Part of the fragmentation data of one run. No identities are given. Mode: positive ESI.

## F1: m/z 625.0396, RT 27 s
[623.0324,178]
[622.0292,999]
[540.0060,113]
[477.9890,44]

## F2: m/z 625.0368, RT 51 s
[623.0309,179]
[622.0284,999]
[558.0164,41]
[540.0056,112]
[477.9889,44]

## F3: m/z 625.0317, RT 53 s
[623.0319,183]
[622.0291,999]
[558.0173,42]
[540.0062,108]
[477.9890,45]

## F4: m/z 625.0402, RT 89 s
[623.0320,178]
[622.0290,999]
[558.0165,42]
[540.0056,118]
[477.9893,52]

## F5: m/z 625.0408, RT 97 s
[623.0316,175]
[622.0286,999]
[558.0173,45]
[540.0060,127]
[477.9889,54]

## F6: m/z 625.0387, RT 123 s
[623.0320,173]
[622.0291,999]
[540.0060,104]
[477.9897,45]

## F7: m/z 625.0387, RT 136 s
[623.0320,178]
[622.0294,999]
[558.0163,41]
[540.0062,118]
[477.9896,44]

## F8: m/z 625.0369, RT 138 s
[623.0323,184]
[622.0297,999]
[558.0165,40]
[540.0072,111]
[477.9888,43]

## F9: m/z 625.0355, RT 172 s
[623.0320,179]
[622.0295,999]
[558.0193,40]
[540.0065,115]
[477.9901,43]

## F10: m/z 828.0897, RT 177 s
[828.0876,241]
[313.1879,125]
[244.1299,247]
[240.1328,202]
[226.1181,169]
[213.0862,219]
[183.1495,126]
[129.1018,999]
[102.0548,133]
[84.0824,144]

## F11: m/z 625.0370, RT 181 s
[623.0322,171]
[622.0297,999]
[540.0071,112]

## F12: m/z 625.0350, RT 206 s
[623.0319,168]
[622.0292,999]
[540.0065,109]
[477.9891,46]

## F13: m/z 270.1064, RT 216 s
[270.1067,999]
[258.0460,101]
[257.0807,17]
[256.0823,72]
[255.0815,292]
[254.0758,401]
[228.0720,83]
[227.0648,62]
[213.0470,16]

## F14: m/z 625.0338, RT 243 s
[623.0323,174]
[622.0290,999]
[540.0060,117]
[477.9892,45]

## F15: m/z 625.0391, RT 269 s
[623.0323,176]
[622.0295,999]
[540.0062,114]
[477.9892,44]

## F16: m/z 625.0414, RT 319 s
[623.0318,180]
[622.0285,999]
[540.0061,114]
[477.9887,45]

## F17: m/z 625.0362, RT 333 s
[623.0318,172]
[622.0291,999]
[540.0063,109]
[477.9893,42]

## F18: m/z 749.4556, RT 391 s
[749.4478,999]
[746.9504,46]
[451.2288,45]
[291.2322,100]
[247.2048,66]
[177.1090,68]
[144.0757,33]
[133.0867,126]
[89.0613,36]

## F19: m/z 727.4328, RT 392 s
[727.4354,999]
[725.4396,47]
[724.9360,82]
[724.4268,49]
[451.2319,42]
[247.2043,95]
[177.1123,98]
[144.0787,53]
[133.0852,98]
[89.0593,49]

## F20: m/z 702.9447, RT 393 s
[644.0066,467]
[291.2307,597]
[247.2060,622]
[177.1117,676]
[165.0890,290]
[144.0766,819]
[133.0859,999]
[124.0799,326]
[102.0683,411]
[89.0624,478]

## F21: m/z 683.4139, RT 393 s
[683.4089,999]
[681.4050,28]
[680.9034,39]
[680.3943,43]
[451.2330,31]
[291.2290,38]
[247.2066,51]
[177.1105,33]
[144.0761,25]
[133.0834,75]

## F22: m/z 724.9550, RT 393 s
[661.3981,500]
[451.2390,699]
[291.2316,523]
[247.2074,640]
[243.1512,476]
[166.0887,546]
[133.0895,999]
[89.0591,500]

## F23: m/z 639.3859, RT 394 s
[639.3824,999]
[636.8751,48]
[636.3761,87]
[451.2342,38]
[291.2323,29]
[247.2089,57]
[177.1119,35]
[144.0779,40]
[133.0876,55]
[89.0612,36]

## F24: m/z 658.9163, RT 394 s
[657.3621,584]
[247.2046,529]
[166.0920,480]
[144.0745,753]
[133.0854,770]
[121.0643,879]
[89.0594,999]

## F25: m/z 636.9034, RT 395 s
[291.2365,446]
[247.2080,858]
[177.1108,536]
[166.0867,587]
[144.0758,587]
[133.0868,739]
[121.0662,932]
[89.0600,999]

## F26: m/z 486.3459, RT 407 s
[486.3431,999]
[430.2821,39]

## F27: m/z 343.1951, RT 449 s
[343.1955,999]
[211.0672,42]
[183.0318,50]

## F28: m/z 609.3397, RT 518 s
[609.3380,999]
[607.3351,54]

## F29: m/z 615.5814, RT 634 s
[615.5806,999]
[613.3412,61]

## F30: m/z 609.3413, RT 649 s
[609.3392,999]
[607.3295,21]
[80.9497,28]

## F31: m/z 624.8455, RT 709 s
[623.0312,165]
[622.0284,999]
[558.0136,56]
[540.0045,121]
[477.9919,46]
[226.9493,78]
[216.9224,65]
[158.9651,67]

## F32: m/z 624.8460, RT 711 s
[623.0301,190]
[622.0288,999]
[558.0151,58]
[540.0034,111]
[477.9911,52]
[226.9514,61]
[216.9230,54]
[158.9636,58]

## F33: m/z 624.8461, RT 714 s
[623.0308,156]
[622.0287,999]
[540.0051,107]
[477.9890,59]
[226.9498,49]
[216.9227,47]

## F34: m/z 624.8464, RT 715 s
[623.0317,131]
[622.0280,999]
[558.0110,40]
[540.0065,127]
[477.9884,55]
[226.9510,46]
[216.9229,61]

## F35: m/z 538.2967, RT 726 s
[538.2980,999]
[536.6214,42]
[472.2577,41]
[283.2751,42]
[282.2791,108]
[242.8468,41]
[216.9211,41]
[206.8922,47]
[158.9618,80]
[80.9488,43]

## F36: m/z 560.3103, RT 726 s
[560.3098,999]
[494.2697,34]
[184.8869,45]
[158.9644,81]
[144.0762,35]

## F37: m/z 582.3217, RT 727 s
[582.3242,999]
[580.6584,31]
[580.3165,33]
[537.6194,27]
[516.2919,26]
[216.9215,29]
[158.9622,30]
[144.0772,54]
[133.0842,24]
[80.9482,33]

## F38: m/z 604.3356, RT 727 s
[604.3347,999]
[600.9827,38]
[581.9798,54]
[581.6516,60]
[581.3192,91]
[538.8042,38]
[538.3008,31]
[216.9213,55]
[144.0742,30]
[90.9767,30]

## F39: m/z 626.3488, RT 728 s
[626.3480,999]
[624.3379,74]
[624.0307,141]
[623.0306,607]
[581.6460,74]
[581.3145,110]
[541.0100,83]
[226.9499,41]
[216.9208,38]
[158.9661,47]

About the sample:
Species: Homo sapiens
MS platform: impact
Material: intestinal biopsy
Clinical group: inflammatory bowel disease
